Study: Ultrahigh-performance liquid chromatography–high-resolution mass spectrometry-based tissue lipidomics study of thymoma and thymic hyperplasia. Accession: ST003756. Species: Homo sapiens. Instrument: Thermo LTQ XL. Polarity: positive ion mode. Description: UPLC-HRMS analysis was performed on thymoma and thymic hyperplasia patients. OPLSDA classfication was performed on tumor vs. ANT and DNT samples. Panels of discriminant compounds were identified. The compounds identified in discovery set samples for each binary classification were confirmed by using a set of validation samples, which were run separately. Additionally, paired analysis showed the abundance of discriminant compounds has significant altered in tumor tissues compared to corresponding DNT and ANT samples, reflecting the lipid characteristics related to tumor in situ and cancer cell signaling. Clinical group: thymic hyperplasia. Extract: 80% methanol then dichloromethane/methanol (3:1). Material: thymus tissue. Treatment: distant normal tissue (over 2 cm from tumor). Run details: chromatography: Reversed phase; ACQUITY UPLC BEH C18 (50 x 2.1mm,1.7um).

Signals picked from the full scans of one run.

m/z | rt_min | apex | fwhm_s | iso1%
176.107 | 15.60 | 2.9e3 | 71 | -
790.690 | 15.61 | 2.4e4 | 15 | 53
695.701 | 15.61 | 2.2e4 | 6 | 50
966.809 | 15.61 | 1.7e4 | 31 | 58
908.788 | 15.61 | 8.2e3 | 6 | -
993.828 | 15.61 | 4.8e3 | 40 | -
934.804 | 15.63 | 3.7e4 | 10 | 57
788.674 | 15.63 | 2.3e4 | 12 | 44
817.708 | 15.63 | 1.1e4 | 12 | -
774.658 | 15.63 | 5.1e3 | 23 | -
632.631 | 15.63 | 4.1e3 | 10 | 53
837.734 | 15.63 | 3.9e3 | 39 | -
622.648 | 15.63 | 3.5e3 | 8 | -
810.716 | 15.63 | 3.2e3 | 65 | -
699.593 | 15.65 | 1.5e4 | 14 | 43
762.658 | 15.65 | 1.4e4 | 17 | 66
830.661 | 15.65 | 1.1e4 | 6 | 59
745.655 | 15.65 | 9.1e3 | 9 | -
698.626 | 15.65 | 6.3e3 | 16 | -
729.600 | 15.65 | 4.1e3 | 28 | -
560.574 | 15.65 | 3.9e3 | 9 | -
902.779 | 15.65 | 3.2e3 | 25 | -
429.258 | 15.65 | 3.2e3 | 18 | -
824.732 | 15.67 | 6.9e3 | 15 | 50
962.835 | 15.67 | 6.0e3 | 33 | -
909.793 | 15.67 | 5.3e3 | 27 | -
304.299 | 15.67 | 4.3e3 | 63 | -
895.735 | 15.67 | 4.1e3 | 17 | 90
797.703 | 15.67 | 3.9e3 | 7 | -
842.721 | 15.68 | 2.3e4 | 7 | -
994.840 | 15.68 | 6.6e3 | 19 | -
851.750 | 15.68 | 3.0e3 | 22 | -
839.750 | 15.68 | 2.9e3 | 37 | -
814.690 | 15.70 | 1.8e4 | 7 | -
864.763 | 15.70 | 1.4e4 | 38 | 69
724.642 | 15.70 | 1.0e4 | 16 | 49
128.070 | 15.70 | 4.2e3 | 86 | -
921.815 | 15.70 | 3.8e3 | 10 | -
699.630 | 15.70 | 3.3e3 | 14 | -
143.081 | 15.70 | 3.0e3 | 27 | -
103.122 | 15.72 | 8.9e3 | 53 | -
963.838 | 15.72 | 5.2e3 | 27 | -
868.720 | 15.72 | 4.0e3 | 31 | 76
139.050 | 15.72 | 3.0e3 | 75 | -
850.746 | 15.74 | 4.5e3 | 45 | -
855.738 | 15.74 | 3.4e3 | 13 | -
971.843 | 15.75 | 5.7e3 | 10 | -
760.860 | 15.75 | 5.5e3 | 10 | 52
318.943 | 15.75 | 4.4e3 | 93 | -
101.868 | 15.75 | 4.4e3 | 10 | -
124.039 | 15.75 | 3.1e3 | 47 | -
100.111 | 15.77 | 1.4e4 | 78 | -
137.045 | 15.77 | 7.8e3 | 51 | -
995.844 | 15.77 | 5.1e3 | 20 | -
109.075 | 15.77 | 3.0e3 | 64 | -
968.825 | 15.79 | 1.2e4 | 36 | 68
750.658 | 15.79 | 1.2e4 | 17 | 53
856.721 | 15.79 | 5.1e3 | 13 | -
758.635 | 15.79 | 3.2e3 | 28 | -
194.117 | 15.79 | 2.9e3 | 44 | -
123.055 | 15.81 | 3.9e4 | 383 | -
121.120 | 15.81 | 6.2e3 | 10 | -
841.709 | 15.81 | 3.8e3 | 22 | -
877.765 | 15.81 | 3.1e3 | 14 | -
118.122 | 15.83 | 4.4e3 | 44 | -
858.731 | 15.83 | 3.3e3 | 8 | -
664.658 | 15.84 | 4.0e3 | 16 | 57
845.803 | 15.84 | 3.3e3 | 7 | -
948.339 | 15.86 | 2.8e4 | 7 | -
949.340 | 15.86 | 2.7e4 | 7 | 72
920.768 | 15.86 | 2.0e4 | 7 | -
892.736 | 15.86 | 1.8e4 | 8 | -
102.370 | 15.86 | 1.2e4 | 4 | -
776.673 | 15.86 | 8.2e3 | 11 | 46
802.689 | 15.86 | 7.6e3 | 19 | 63
832.713 | 15.86 | 5.3e3 | 6 | 36
652.658 | 15.86 | 4.1e3 | 15 | -
876.762 | 15.86 | 3.5e3 | 37 | -
943.754 | 15.86 | 3.5e3 | 4 | -
240.180 | 15.86 | 3.4e3 | 85 | -
828.689 | 15.86 | 3.1e3 | 25 | -
868.738 | 15.88 | 8.3e3 | 13 | -
631.620 | 15.88 | 6.6e3 | 30 | -
970.782 | 15.88 | 4.6e3 | 5 | 66
1082.326 | 15.90 | 3.6e4 | 6 | 106
892.795 | 15.90 | 2.4e4 | 32 | 56
117.146 | 15.90 | 1.8e4 | 4 | -
117.257 | 15.90 | 1.7e4 | 4 | -
866.779 | 15.90 | 7.3e3 | 23 | -
897.754 | 15.90 | 3.2e3 | 11 | -
740.675 | 15.91 | 6.9e4 | 6 | 33
738.659 | 15.91 | 6.8e4 | 10 | 39
712.644 | 15.91 | 5.4e4 | 8 | 38
920.826 | 15.91 | 2.5e4 | 17 | 59
1086.320 | 15.91 | 8.1e3 | 7 | 50
936.820 | 15.91 | 6.5e3 | 19 | 64
696.647 | 15.91 | 4.4e3 | 11 | 39
794.983 | 15.91 | 3.2e3 | 13 | -
882.736 | 15.91 | 3.2e3 | 31 | -
842.703 | 15.93 | 4.4e3 | 11 | 68
743.616 | 15.93 | 4.3e3 | 36 | 68
630.616 | 15.95 | 1.4e4 | 30 | -
757.632 | 15.95 | 4.8e3 | 31 | -
636.662 | 15.95 | 3.4e3 | 8 | -
904.793 | 15.95 | 3.1e3 | 48 | -
130.158 | 15.97 | 2.3e4 | 81 | -
878.756 | 15.97 | 1.4e4 | 5 | 61
769.630 | 15.97 | 5.0e3 | 8 | 50
307.054 | 15.97 | 3.9e3 | 91 | -
871.742 | 15.97 | 3.4e3 | 6 | -
874.725 | 15.97 | 3.0e3 | 6 | -
821.660 | 15.98 | 6.1e3 | 9 | -
974.798 | 15.98 | 3.9e3 | 11 | -
972.855 | 16.00 | 3.6e3 | 14 | 58
867.781 | 16.02 | 4.9e3 | 25 | -
838.747 | 16.02 | 4.4e3 | 34 | -
837.632 | 16.02 | 3.8e3 | 6 | -
198.753 | 16.02 | 3.2e3 | 29 | -
795.645 | 16.02 | 3.2e3 | 15 | 80
946.841 | 16.04 | 1.8e4 | 23 | 73
996.857 | 16.04 | 3.1e3 | 19 | -
866.721 | 16.06 | 8.2e3 | 10 | 70
678.674 | 16.06 | 5.6e3 | 10 | -
822.663 | 16.06 | 3.5e3 | 9 | -
840.705 | 16.07 | 8.4e3 | 7 | 64
312.016 | 16.07 | 4.3e3 | 6 | -
174.127 | 16.07 | 3.5e3 | 15 | -
847.677 | 16.07 | 3.2e3 | 8 | -
892.736 | 16.09 | 1.7e4 | 7 | 70
726.658 | 16.09 | 1.3e4 | 15 | 37
134.986 | 16.09 | 8.4e3 | 40 | -
782.711 | 16.09 | 6.1e3 | 13 | -
294.982 | 16.09 | 4.8e3 | 19 | -
948.785 | 16.09 | 4.1e3 | 14 | -
878.778 | 16.11 | 4.9e3 | 39 | -
146.173 | 16.11 | 3.5e3 | 26 | -
710.663 | 16.11 | 3.0e3 | 23 | -
880.716 | 16.13 | 1.1e4 | 6 | 63
899.707 | 16.13 | 9.4e3 | 7 | 79
158.964 | 16.13 | 5.2e3 | 19 | -
752.675 | 16.14 | 4.2e4 | 16 | 43
102.533 | 16.14 | 2.5e4 | 7 | -
102.645 | 16.14 | 1.4e4 | 5 | -
908.747 | 16.14 | 9.4e3 | 7 | 80
915.680 | 16.14 | 8.0e3 | 7 | 49
110.594 | 16.14 | 7.2e3 | 5 | -
950.814 | 16.14 | 5.6e3 | 5 | 50
873.692 | 16.14 | 4.0e3 | 8 | -
944.767 | 16.16 | 4.2e4 | 6 | 56
972.799 | 16.16 | 3.3e4 | 6 | 68
1022.358 | 16.16 | 2.6e4 | 7 | 82
918.752 | 16.16 | 1.7e4 | 14 | 62
110.483 | 16.16 | 8.9e3 | 5 | -
464.371 | 16.16 | 5.3e3 | 88 | -
776.746 | 16.16 | 4.2e3 | 6 | 72
948.846 | 16.16 | 4.1e3 | 22 | -
1156.344 | 16.18 | 2.7e4 | 5 | 97
144.101 | 16.18 | 1.0e4 | 84 | -
196.868 | 16.18 | 7.1e3 | 12 | -
821.804 | 16.18 | 3.9e3 | 6 | -
250.972 | 16.18 | 3.4e3 | 76 | -
829.705 | 16.20 | 3.9e4 | 5 | 40
892.773 | 16.20 | 3.0e4 | 6 | 64
221.060 | 16.20 | 2.3e4 | 87 | -
884.751 | 16.20 | 6.2e3 | 28 | 71
228.990 | 16.20 | 3.1e3 | 41 | -
857.724 | 16.20 | 3.0e3 | 34 | -
778.691 | 16.21 | 6.4e4 | 14 | 43
116.143 | 16.21 | 5.8e4 | 136 | -
802.762 | 16.21 | 1.4e4 | 7 | 59
847.820 | 16.21 | 1.3e4 | 7 | 63
858.752 | 16.21 | 9.8e3 | 11 | -
325.220 | 16.21 | 9.4e3 | 89 | -
144.065 | 16.21 | 4.5e3 | 18 | -
948.855 | 16.21 | 4.2e3 | 24 | 72
910.766 | 16.21 | 4.0e3 | 11 | 54
923.842 | 16.21 | 3.2e3 | 11 | -
998.816 | 16.21 | 3.1e3 | 13 | 97
130.086 | 16.23 | 1.5e4 | 136 | -
388.341 | 16.23 | 4.1e3 | 63 | -
352.247 | 16.23 | 3.4e3 | 41 | -
832.737 | 16.25 | 3.7e4 | 10 | 50
804.706 | 16.25 | 3.1e4 | 16 | 57
831.726 | 16.25 | 6.0e3 | 12 | -
228.196 | 16.25 | 3.5e3 | 28 | -
198.753 | 16.25 | 3.2e3 | 8 | -
104.070 | 16.27 | 1.6e4 | 428 | -
856.736 | 16.27 | 9.3e3 | 8 | 54
884.770 | 16.27 | 8.6e3 | 7 | 57
175.163 | 16.27 | 5.8e3 | 100 | -
882.754 | 16.27 | 5.3e3 | 16 | 51
910.785 | 16.27 | 5.0e3 | 9 | 62
974.815 | 16.28 | 2.3e4 | 6 | 66
830.722 | 16.28 | 6.8e3 | 23 | -
771.645 | 16.28 | 6.1e3 | 6 | 57
922.763 | 16.30 | 5.9e3 | 6 | -
429.255 | 16.30 | 3.4e3 | 5 | -
925.784 | 16.30 | 3.2e3 | 6 | -
797.661 | 16.32 | 1.3e4 | 6 | 47
875.787 | 16.32 | 3.8e3 | 5 | -
